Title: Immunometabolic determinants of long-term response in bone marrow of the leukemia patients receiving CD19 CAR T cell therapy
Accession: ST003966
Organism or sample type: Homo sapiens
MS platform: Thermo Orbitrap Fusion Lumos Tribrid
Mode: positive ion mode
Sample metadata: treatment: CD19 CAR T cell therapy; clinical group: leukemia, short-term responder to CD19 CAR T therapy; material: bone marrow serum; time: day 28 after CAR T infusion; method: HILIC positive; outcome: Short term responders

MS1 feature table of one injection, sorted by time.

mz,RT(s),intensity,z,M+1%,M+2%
338.9677,664,1.4e6,-,-,-
256.9646,664,9.3e5,-,-,-
112.9784,664,3.9e5,-,-,-
354.9402,664,2.7e5,-,-,-
272.9370,664,2.1e5,-,-,-
356.9405,664,2.1e5,-,-,-
414.9539,664,1.7e5,-,-,-
98.9753,665,1.2e6,-,-,-
80.1310,665,7.0e5,-,-,-
126.0913,665,4.7e5,-,-,-
177.0072,665,2.0e5,-,-,-
420.9709,666,2.9e5,-,-,-
344.9846,666,3.2e5,-,-,-
218.0337,666,2.5e5,-,-,-
123.0553,667,2.0e5,-,-,-
218.9344,667,2.3e5,-,-,-
143.9948,668,3.6e5,-,-,-
199.9990,668,1.8e5,-,-,-
74.0964,669,6.2e5,-,-,-
371.3156,669,2.5e5,-,-,-
140.0069,670,2.1e5,-,-,-
391.2845,671,2.6e5,-,-,-
139.9881,673,5.5e5,-,-,-
118.0863,674,3.2e5,-,-,-
106.0863,674,3.2e5,-,-,-
146.1652,675,1.7e5,-,-,-
140.0080,675,1.6e5,-,-,-
80.1310,676,7.0e5,-,-,-
126.1365,679,1.0e6,-,-,-
89.0597,680,3.3e5,-,-,-
104.9923,681,7.3e5,-,-,-
118.0862,681,3.6e5,-,-,-
125.1074,683,7.3e5,-,-,-
168.1230,684,2.7e5,-,-,-
80.1310,686,6.8e5,-,-,-
140.0070,686,1.8e5,-,-,-
74.0964,689,6.9e5,1,6,-
118.0862,689,3.4e5,-,-,-
173.0785,690,1.6e6,-,-,-
186.9954,690,3.2e5,-,-,-
245.0997,690,2.9e5,-,-,-
83.0604,690,5.1e5,-,-,-
278.9542,691,2.9e5,-,-,-
149.0234,691,1.9e5,-,-,-
151.0965,693,1.7e6,1,7,-
133.0859,694,2.0e5,-,-,-
283.2248,694,2.0e5,-,-,-
309.9923,694,2.1e5,-,-,-
126.1365,696,1.1e6,-,-,-
240.1443,696,3.0e5,-,-,-
175.0966,696,1.9e5,-,-,-
89.0597,696,3.9e5,-,-,-
149.0598,696,1.9e5,-,-,-
104.9923,697,7.6e5,-,-,-
261.2426,697,1.9e5,-,-,-
269.2098,697,1.6e5,-,-,-
336.3110,697,1.8e5,-,-,-
291.2533,699,6.5e5,-,-,-
239.1491,700,8.2e5,1,15,-
256.1756,700,2.3e5,-,-,-
284.1706,701,2.5e5,-,-,-
274.2742,706,2.5e5,-,-,-
308.2798,706,4.6e5,-,-,-
223.1178,707,3.9e5,-,-,-
319.2845,707,1.7e5,-,-,-
118.0862,710,3.6e5,-,-,-
126.1365,714,1.0e6,-,-,-
80.1310,714,6.9e5,-,-,-
104.9923,721,5.9e5,-,-,-
663.4535,724,7.8e5,1,48,10
680.4799,724,2.3e5,1,53,16
83.0604,726,5.3e5,-,-,-
537.3946,728,1.7e5,1,39,-
83.0603,729,5.3e5,-,-,-
118.0862,732,3.6e5,-,-,-
74.0964,734,7.0e5,-,-,-
83.0603,734,5.5e5,-,-,-
124.0869,734,3.3e5,-,-,-
241.0234,736,4.8e5,-,-,-
83.0604,737,5.5e5,-,-,-
236.9983,738,3.0e5,-,-,-
74.0964,739,6.9e5,-,-,-
124.0869,740,3.1e5,-,-,-
142.9481,740,2.4e5,-,-,-
74.0964,742,8.2e5,-,-,-
124.0869,744,3.5e5,-,-,-
104.1070,744,2.9e5,-,-,-
74.0964,748,7.6e5,-,-,-
124.0869,749,3.8e5,-,-,-
80.1310,751,5.8e5,-,-,-
81.0447,752,3.1e5,-,-,-
146.9804,752,1.7e5,-,-,-
83.0604,753,5.5e5,-,-,-
80.9478,756,1.7e5,-,-,-
266.1728,759,3.0e5,-,-,-
83.0603,767,6.5e5,-,-,-
124.0869,768,4.8e5,-,-,-
118.0862,768,3.3e5,-,-,-
74.0964,769,9.2e5,-,-,-
80.1310,769,6.3e5,-,-,-
